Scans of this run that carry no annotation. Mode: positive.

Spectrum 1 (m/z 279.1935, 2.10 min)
mz_array = { 279.1937,149.0235,153.1273,243.0233,243.0680,81.0707,77.0702,135.1171,180.8475 };
intensity_array = { 1.000,0.282,0.174,0.141,0.089,0.085,0.083,0.078,0.073 };

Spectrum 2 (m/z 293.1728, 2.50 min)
mz_array = { 293.1719,253.2204,261.7432,128.1463,79.9601 };
intensity_array = { 1.000,0.023,0.020,0.019,0.017 };

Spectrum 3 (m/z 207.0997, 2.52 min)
mz_array = { 207.0992,165.1142,85.0289,151.0389,123.1171,133.1018,74.9172,151.1679,103.1024,69.8996 };
intensity_array = { 1.000,0.162,0.107,0.099,0.085,0.072,0.062,0.058,0.053,0.051 };

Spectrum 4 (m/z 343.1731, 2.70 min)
mz_array = { 343.1729,308.2200,77.0561,107.0494,163.0760,206.1188,208.8125,155.0817,117.0141,274.9915,55.9256 };
intensity_array = { 1.000,0.122,0.107,0.076,0.064,0.058,0.055,0.051,0.050,0.048,0.044 };

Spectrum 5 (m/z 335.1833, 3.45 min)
mz_array = { 335.1822,137.0603,212.8466,116.0806,244.2304 };
intensity_array = { 1.000,0.098,0.066,0.061,0.061 };

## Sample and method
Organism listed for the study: Homo sapiens
Mass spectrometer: Q Exactive
Extract: methanol-water (1:1)
Material: food: ginger
Method: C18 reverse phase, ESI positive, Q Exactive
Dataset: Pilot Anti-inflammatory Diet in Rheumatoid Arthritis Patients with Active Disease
